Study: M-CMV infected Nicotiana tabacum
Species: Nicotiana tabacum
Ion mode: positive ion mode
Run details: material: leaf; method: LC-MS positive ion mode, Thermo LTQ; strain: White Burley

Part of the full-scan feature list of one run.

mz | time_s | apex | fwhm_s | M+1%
272.3 | 303 | 3.8e4 | 2 | -
415.5 | 303 | 3.8e4 | 2 | -
793.5 | 303 | 2.7e4 | 3 | -
403.4 | 303 | 1.9e4 | 6 | -
219.2 | 303 | 1.8e4 | 4 | -
865.8 | 303 | 1.8e4 | 5 | -
817.7 | 303 | 1.6e4 | 2 | -
449.5 | 303 | 1.2e4 | 4 | -
487.4 | 303 | 1.2e4 | 29 | -
638.2 | 304 | 4.0e4 | 3 | 41
286.6 | 304 | 3.7e4 | 9 | -
437.4 | 304 | 3.5e4 | 2 | -
327.5 | 304 | 3.0e4 | 4 | -
643.5 | 304 | 3.0e4 | 2 | -
649.3 | 304 | 1.9e4 | 6 | -
431.4 | 304 | 1.5e4 | 1 | -
853.9 | 304 | 1.2e4 | 4 | -
653.5 | 304 | 4.3e4 | 2 | -
257.2 | 304 | 2.9e4 | 2 | -
480.5 | 304 | 1.9e4 | 2 | -
400.5 | 304 | 1.4e4 | 3 | -
634.1 | 304 | 1.4e4 | 2 | -
840.7 | 305 | 3.7e4 | 2 | 52
598.4 | 305 | 2.5e4 | 3 | -
603.5 | 305 | 1.8e4 | 5 | -
788.5 | 305 | 1.4e4 | 9 | -
604.5 | 305 | 1.3e4 | 4 | -
312.2 | 305 | 5.9e4 | 2 | -
364.3 | 305 | 2.2e4 | 4 | -
250.1 | 305 | 1.6e4 | 2 | -
463.4 | 305 | 1.3e4 | 2 | -
567.5 | 306 | 3.6e4 | 2 | -
502.3 | 306 | 3.5e4 | 4 | -
583.6 | 306 | 2.9e4 | 5 | 53
509.5 | 306 | 2.9e4 | 3 | -
568.5 | 306 | 2.9e4 | 3 | -
578.8 | 306 | 2.0e4 | 4 | -
588.4 | 306 | 1.6e4 | 5 | -
221.2 | 306 | 1.3e4 | 6 | -
635.4 | 306 | 1.3e4 | 4 | -
359.5 | 306 | 6.0e4 | 2 | -
381.3 | 306 | 5.9e4 | 2 | 24
278.6 | 306 | 4.7e4 | 3 | -
320.3 | 306 | 2.6e4 | 2 | -
746.6 | 306 | 1.3e4 | 16 | -
258.2 | 306 | 1.3e4 | 9 | -
838.8 | 306 | 1.2e4 | 3 | -
710.3 | 307 | 2.2e4 | 2 | 58
527.5 | 307 | 2.1e4 | 6 | 56
717.6 | 307 | 2.0e4 | 3 | -
531.6 | 307 | 1.5e4 | 7 | -
504.3 | 307 | 1.4e4 | 6 | -
513.6 | 307 | 1.4e4 | 6 | -
719.5 | 307 | 1.4e4 | 2 | -
709.1 | 307 | 1.4e4 | 4 | -
701.6 | 307 | 1.3e4 | 10 | -
512.8 | 307 | 1.2e4 | 3 | -
715.6 | 307 | 4.8e4 | 3 | 55
402.7 | 307 | 3.2e4 | 2 | 37
254.3 | 307 | 2.5e4 | 2 | -
980.6 | 307 | 1.7e4 | 4 | -
637.6 | 307 | 1.6e4 | 8 | -
615.7 | 307 | 1.6e4 | 5 | -
880.5 | 307 | 1.4e4 | 7 | -
792.4 | 307 | 1.4e4 | 7 | -
797.8 | 307 | 1.3e4 | 14 | -
730.4 | 307 | 1.2e4 | 6 | -
871.7 | 307 | 1.2e4 | 3 | -
659.5 | 307 | 5.4e4 | 2 | 54
436.4 | 307 | 4.9e4 | 2 | -
441.5 | 307 | 4.1e4 | 2 | -
940.2 | 307 | 3.0e4 | 2 | -
654.4 | 307 | 2.6e4 | 7 | -
511.5 | 307 | 2.0e4 | 4 | -
734.3 | 307 | 1.9e4 | 2 | -
611.5 | 307 | 1.9e4 | 3 | -
650.5 | 307 | 1.7e4 | 6 | -
606.5 | 307 | 1.6e4 | 3 | -
740.6 | 307 | 1.6e4 | 3 | -
739.6 | 307 | 1.5e4 | 3 | -
815.7 | 307 | 1.3e4 | 3 | -
723.6 | 307 | 1.3e4 | 5 | -
414.4 | 307 | 1.3e4 | 14 | -
481.5 | 307 | 1.2e4 | 8 | -
294.2 | 308 | 5.7e4 | 2 | -
295.3 | 308 | 3.0e4 | 5 | -
651.7 | 308 | 2.4e4 | 5 | 57
446.4 | 308 | 1.9e4 | 4 | -
781.3 | 308 | 1.7e4 | 4 | -
355.7 | 308 | 1.6e4 | 2 | -
488.3 | 308 | 1.6e4 | 2 | -
474.2 | 308 | 1.6e4 | 2 | -
745.8 | 308 | 1.3e4 | 3 | -
883.3 | 308 | 1.3e4 | 5 | -
706.0 | 308 | 1.2e4 | 3 | -
758.9 | 308 | 6.8e4 | 2 | 45
751.7 | 308 | 5.9e4 | 2 | 34
866.9 | 308 | 3.4e4 | 4 | -
453.3 | 308 | 2.9e4 | 1 | -
460.3 | 308 | 2.8e4 | 3 | -
149.1 | 308 | 2.7e4 | 3 | -
231.2 | 308 | 2.4e4 | 2 | -
753.8 | 308 | 2.2e4 | 3 | -
253.3 | 308 | 1.9e4 | 3 | -
663.4 | 309 | 5.1e4 | 1 | -
794.3 | 309 | 4.8e4 | 2 | 39
330.3 | 309 | 4.7e4 | 2 | -
799.6 | 309 | 4.6e4 | 2 | 46
489.5 | 309 | 3.1e4 | 3 | -
668.2 | 309 | 3.0e4 | 3 | -
285.3 | 309 | 2.9e4 | 2 | -
725.2 | 309 | 1.4e4 | 4 | -
592.4 | 309 | 1.4e4 | 2 | -
951.7 | 309 | 1.2e4 | 4 | -
861.7 | 309 | 1.2e4 | 6 | -
673.4 | 309 | 6.4e4 | 2 | 31
607.7 | 309 | 5.3e4 | 2 | -
335.4 | 309 | 3.7e4 | 2 | -
217.2 | 309 | 3.2e4 | 2 | -
881.4 | 309 | 2.5e4 | 7 | -
239.2 | 309 | 2.2e4 | 7 | -
464.2 | 309 | 2.0e4 | 2 | -
589.4 | 309 | 1.5e4 | 3 | -
686.4 | 309 | 1.2e4 | 8 | -
617.5 | 309 | 4.8e4 | 2 | 29
612.4 | 309 | 4.6e4 | 3 | 60
608.8 | 309 | 3.4e4 | 3 | -
257.3 | 309 | 3.1e4 | 3 | -
443.4 | 309 | 1.6e4 | 7 | -
606.9 | 309 | 1.4e4 | 2 | -
270.4 | 309 | 1.4e4 | 17 | -
713.2 | 310 | 5.7e4 | 3 | 44
275.3 | 310 | 3.4e4 | 3 | -
403.5 | 310 | 2.2e4 | 3 | -
419.3 | 310 | 2.0e4 | 2 | -
553.5 | 310 | 1.9e4 | 4 | -
398.3 | 310 | 1.8e4 | 3 | -
702.7 | 310 | 1.8e4 | 5 | -
905.4 | 310 | 1.7e4 | 5 | 46
256.4 | 310 | 1.5e4 | 7 | -
966.9 | 310 | 1.5e4 | 3 | 51
638.6 | 310 | 1.4e4 | 8 | -
491.4 | 310 | 1.3e4 | 10 | -
172.2 | 310 | 1.3e4 | 8 | -
605.7 | 310 | 1.2e4 | 3 | -
904.2 | 311 | 1.2e4 | 6 | -
635.6 | 311 | 2.4e4 | 5 | 44
216.3 | 311 | 1.8e4 | 8 | -
228.2 | 311 | 1.6e4 | 5 | -
765.9 | 311 | 1.4e4 | 8 | -
336.4 | 311 | 1.3e4 | 7 | -
828.7 | 311 | 1.3e4 | 4 | -
468.6 | 311 | 5.4e4 | 2 | -
699.7 | 311 | 4.3e4 | 4 | -
387.3 | 311 | 4.0e4 | 2 | -
409.4 | 311 | 2.8e4 | 2 | -
369.5 | 311 | 2.7e4 | 5 | -
243.3 | 311 | 2.1e4 | 3 | -
933.9 | 311 | 1.7e4 | 3 | -
630.4 | 311 | 1.6e4 | 4 | 55
885.6 | 311 | 1.5e4 | 4 | -
694.2 | 311 | 1.3e4 | 5 | -
731.0 | 311 | 1.2e4 | 4 | -
698.9 | 311 | 1.2e4 | 3 | -
665.0 | 311 | 1.2e4 | 3 | -
469.5 | 312 | 4.1e4 | 1 | 26
464.2 | 312 | 3.9e4 | 2 | 35
716.4 | 312 | 3.0e4 | 2 | -
744.6 | 312 | 1.2e4 | 2 | -
676.7 | 312 | 1.2e4 | 5 | -
195.1 | 312 | 5.2e4 | 3 | -
375.4 | 312 | 4.2e4 | 4 | -
310.3 | 312 | 4.2e4 | 2 | -
484.3 | 312 | 4.0e4 | 2 | -
249.3 | 312 | 3.9e4 | 3 | 29
489.5 | 312 | 3.9e4 | 2 | 25
174.2 | 312 | 2.7e4 | 2 | -
368.5 | 312 | 2.5e4 | 2 | -
265.3 | 312 | 2.3e4 | 2 | -
241.2 | 312 | 1.3e4 | 36 | -
260.2 | 312 | 1.2e4 | 9 | -
263.4 | 313 | 4.7e4 | 2 | -
731.8 | 313 | 2.2e4 | 4 | 59
264.3 | 313 | 1.8e4 | 4 | -
521.2 | 313 | 1.4e4 | 3 | -
920.4 | 313 | 1.3e4 | 4 | -
354.3 | 313 | 5.0e4 | 2 | -
982.0 | 313 | 3.0e4 | 2 | 30
299.4 | 313 | 2.1e4 | 3 | -
766.9 | 313 | 1.3e4 | 4 | -
800.6 | 313 | 1.2e4 | 5 | -
727.3 | 314 | 6.1e4 | 4 | 51
457.2 | 314 | 4.8e4 | 2 | 31
379.4 | 314 | 4.0e4 | 4 | 32
229.2 | 314 | 3.8e4 | 4 | -
344.3 | 314 | 3.3e4 | 3 | -
373.4 | 314 | 1.9e4 | 3 | -
364.3 | 314 | 2.2e4 | 2 | -
796.0 | 314 | 1.5e4 | 2 | -
726.1 | 314 | 1.5e4 | 4 | -
267.3 | 314 | 1.4e4 | 16 | -
376.4 | 314 | 6.6e4 | 3 | -
343.4 | 314 | 6.2e4 | 4 | -
879.8 | 314 | 4.0e4 | 3 | 72
828.3 | 314 | 3.8e4 | 2 | -
321.4 | 314 | 3.4e4 | 5 | -
437.5 | 314 | 2.7e4 | 2 | -
331.3 | 314 | 2.5e4 | 3 | -
356.3 | 314 | 2.4e4 | 6 | -
906.1 | 314 | 1.9e4 | 6 | -
429.4 | 314 | 1.9e4 | 5 | -
363.3 | 314 | 1.9e4 | 2 | -
834.6 | 314 | 1.7e4 | 4 | 51
735.6 | 314 | 1.5e4 | 7 | -
420.4 | 314 | 1.5e4 | 3 | -
485.5 | 314 | 1.4e4 | 4 | -
461.6 | 314 | 1.4e4 | 4 | -
397.3 | 315 | 3.0e4 | 2 | 33
362.4 | 315 | 2.5e4 | 4 | -
684.3 | 315 | 2.1e4 | 2 | -
623.6 | 315 | 1.8e4 | 24 | -
413.4 | 315 | 1.7e4 | 5 | -
283.4 | 315 | 1.4e4 | 10 | -
330.3 | 315 | 4.4e4 | 3 | -
681.0 | 315 | 1.3e4 | 5 | -
729.5 | 316 | 6.1e4 | 2 | 47
856.7 | 316 | 6.1e4 | 3 | 61
856.0 | 316 | 1.8e4 | 4 | -
381.4 | 316 | 1.8e4 | 4 | -
909.0 | 316 | 1.6e4 | 8 | -
390.5 | 316 | 1.5e4 | 4 | -
540.5 | 316 | 1.2e4 | 2 | -
289.3 | 316 | 6.5e4 | 2 | -
478.3 | 316 | 4.7e4 | 2 | 50
607.5 | 316 | 3.9e4 | 4 | -
306.2 | 316 | 3.7e4 | 2 | -
864.8 | 316 | 3.6e4 | 5 | -
483.5 | 316 | 2.8e4 | 3 | -
724.4 | 316 | 2.5e4 | 4 | -
307.3 | 316 | 1.9e4 | 4 | -
738.8 | 316 | 1.9e4 | 2 | -
200.2 | 316 | 1.7e4 | 4 | -
914.7 | 316 | 1.3e4 | 4 | -
700.8 | 316 | 4.4e4 | 2 | -
665.7 | 316 | 2.9e4 | 3 | -
105.2 | 316 | 2.2e4 | 4 | -
912.2 | 316 | 2.0e4 | 4 | -
695.7 | 316 | 1.9e4 | 4 | -
918.0 | 316 | 1.4e4 | 2 | -
322.2 | 316 | 1.3e4 | 2 | -
629.6 | 316 | 1.3e4 | 3 | -
930.4 | 316 | 1.2e4 | 3 | -
681.7 | 317 | 6.8e4 | 1 | 47
880.2 | 317 | 3.8e4 | 9 | -
497.4 | 317 | 2.5e4 | 3 | -
411.4 | 317 | 1.6e4 | 2 | -
739.4 | 317 | 1.5e4 | 2 | 57
905.2 | 317 | 1.4e4 | 3 | -
262.2 | 317 | 1.2e4 | 10 | -
723.8 | 317 | 2.4e4 | 3 | -
122.9 | 317 | 1.9e4 | 15 | -
745.6 | 317 | 1.6e4 | 4 | -
640.1 | 317 | 1.2e4 | 2 | -
900.8 | 317 | 1.2e4 | 2 | -
359.5 | 318 | 4.9e4 | 2 | -
698.2 | 318 | 2.8e4 | 4 | 54
389.5 | 318 | 2.0e4 | 4 | -
355.4 | 318 | 1.7e4 | 4 | -
637.8 | 318 | 1.2e4 | 6 | -
334.2 | 318 | 2.5e4 | 2 | -
642.7 | 318 | 1.3e4 | 3 | -
269.3 | 318 | 3.1e4 | 8 | -
893.7 | 318 | 1.7e4 | 6 | -
276.2 | 318 | 1.3e4 | 11 | -
952.4 | 318 | 1.3e4 | 3 | -
743.7 | 319 | 4.4e4 | 2 | -
618.5 | 319 | 3.7e4 | 3 | 63
327.4 | 319 | 3.2e4 | 6 | -
314.3 | 319 | 3.2e4 | 2 | -
300.1 | 319 | 2.6e4 | 2 | -
614.4 | 319 | 1.3e4 | 2 | -
220.3 | 319 | 5.9e4 | 1 | -
149.0 | 319 | 4.5e4 | 3 | -
317.3 | 319 | 3.8e4 | 2 | -
297.1 | 319 | 3.3e4 | 2 | -
638.2 | 319 | 3.1e4 | 2 | 49
996.8 | 319 | 2.3e4 | 3 | -
601.3 | 319 | 2.1e4 | 2 | -
498.4 | 319 | 1.6e4 | 2 | -
294.4 | 320 | 4.1e4 | 3 | -
577.3 | 320 | 3.9e4 | 2 | -
522.8 | 320 | 3.3e4 | 2 | 40
315.4 | 320 | 2.3e4 | 6 | -
904.0 | 320 | 1.9e4 | 2 | -
687.7 | 320 | 1.6e4 | 5 | -
999.6 | 320 | 1.6e4 | 3 | -
879.3 | 320 | 1.3e4 | 2 | -
604.9 | 320 | 1.2e4 | 5 | -
621.6 | 320 | 1.2e4 | 2 | -
286.4 | 320 | 2.0e4 | 3 | -
815.8 | 320 | 1.4e4 | 5 | -
483.5 | 320 | 1.3e4 | 4 | -
687.0 | 320 | 1.2e4 | 5 | -
574.9 | 320 | 3.0e4 | 3 | 34
853.9 | 320 | 2.0e4 | 3 | -
622.5 | 320 | 1.7e4 | 7 | -
977.4 | 320 | 1.6e4 | 3 | -
951.5 | 320 | 1.2e4 | 5 | -
288.3 | 321 | 6.1e4 | 4 | -
881.5 | 321 | 3.7e4 | 4 | -
334.3 | 321 | 3.7e4 | 3 | -
903.7 | 321 | 1.9e4 | 3 | -
949.7 | 321 | 1.8e4 | 20 | -
997.9 | 321 | 1.6e4 | 4 | -
923.9 | 321 | 1.5e4 | 6 | -
668.1 | 321 | 1.4e4 | 2 | -
956.2 | 321 | 1.4e4 | 4 | -
367.6 | 321 | 1.3e4 | 5 | -
421.5 | 321 | 4.5e4 | 2 | 32
920.1 | 321 | 2.1e4 | 5 | -
641.7 | 321 | 1.3e4 | 5 | -
275.4 | 321 | 1.3e4 | 4 | -
901.0 | 321 | 1.2e4 | 3 | -
861.7 | 322 | 5.2e4 | 2 | 43
862.7 | 322 | 1.9e4 | 5 | -
919.0 | 322 | 1.7e4 | 6 | -
867.0 | 322 | 1.2e4 | 5 | -
244.3 | 322 | 1.2e4 | 7 | -
550.9 | 322 | 4.6e4 | 1 | -
200.3 | 322 | 4.0e4 | 2 | -
737.8 | 322 | 1.9e4 | 3 | -
918.0 | 322 | 1.7e4 | 5 | -
568.7 | 322 | 1.6e4 | 3 | -
893.0 | 322 | 1.5e4 | 2 | -
362.4 | 322 | 1.4e4 | 4 | -
958.0 | 322 | 1.4e4 | 8 | -
978.7 | 322 | 1.4e4 | 5 | -
972.2 | 322 | 1.4e4 | 3 | -
300.4 | 323 | 2.3e4 | 5 | -
312.4 | 323 | 1.8e4 | 5 | -
931.8 | 323 | 1.7e4 | 11 | -
409.5 | 323 | 5.7e4 | 3 | 26
873.9 | 323 | 4.8e4 | 13 | -
322.4 | 323 | 3.5e4 | 8 | -
880.3 | 323 | 3.3e4 | 3 | -
393.5 | 323 | 3.2e4 | 3 | 32
395.5 | 323 | 2.4e4 | 3 | -
387.4 | 323 | 2.4e4 | 3 | -
308.3 | 323 | 2.1e4 | 4 | -
370.5 | 323 | 1.9e4 | 2 | -
388.3 | 323 | 1.7e4 | 3 | -
390.3 | 323 | 1.5e4 | 8 | -
963.0 | 323 | 1.5e4 | 6 | -
368.6 | 323 | 1.4e4 | 3 | -
953.1 | 323 | 1.3e4 | 2 | -
639.7 | 323 | 1.3e4 | 5 | -
389.4 | 323 | 1.2e4 | 3 | -
310.3 | 323 | 5.4e4 | 2 | -
714.4 | 323 | 2.9e4 | 2 | -
386.2 | 323 | 2.8e4 | 3 | -
353.4 | 323 | 2.7e4 | 2 | 26
893.7 | 323 | 2.6e4 | 3 | 73
834.8 | 323 | 2.5e4 | 3 | -
766.5 | 323 | 1.2e4 | 3 | -
295.3 | 324 | 6.9e4 | 4 | -
751.8 | 324 | 2.1e4 | 2 | -
929.8 | 324 | 1.9e4 | 10 | -
855.8 | 324 | 1.9e4 | 8 | -
744.6 | 324 | 1.2e4 | 2 | -
879.8 | 324 | 5.6e4 | 3 | 59
882.3 | 324 | 3.2e4 | 6 | 80
954.8 | 324 | 2.5e4 | 3 | -
717.6 | 324 | 2.2e4 | 3 | 42
923.3 | 324 | 1.7e4 | 2 | 76
369.5 | 324 | 1.7e4 | 4 | -
425.5 | 324 | 1.4e4 | 1 | -
641.6 | 324 | 1.3e4 | 7 | -
385.0 | 324 | 1.2e4 | 4 | -
397.1 | 325 | 6.4e4 | 2 | -
649.6 | 325 | 4.6e4 | 8 | 58
882.0 | 325 | 4.1e4 | 6 | 62
885.7 | 325 | 3.7e4 | 5 | -
927.9 | 325 | 3.0e4 | 7 | -
403.3 | 325 | 2.8e4 | 1 | -
231.3 | 325 | 2.5e4 | 2 | -
541.5 | 325 | 2.3e4 | 2 | -
233.4 | 325 | 2.2e4 | 3 | -
645.2 | 325 | 1.9e4 | 4 | -
883.9 | 325 | 1.8e4 | 16 | -
962.0 | 325 | 1.8e4 | 13 | -
793.8 | 325 | 1.2e4 | 14 | -
299.7 | 325 | 2.9e4 | 3 | -
951.8 | 325 | 2.1e4 | 4 | -
215.3 | 325 | 1.9e4 | 2 | -
921.4 | 325 | 1.6e4 | 4 | -
497.5 | 325 | 1.4e4 | 5 | -
610.4 | 325 | 1.2e4 | 15 | -
600.6 | 325 | 1.2e4 | 3 | -
975.8 | 325 | 2.4e4 | 3 | 69
479.4 | 325 | 1.9e4 | 4 | -
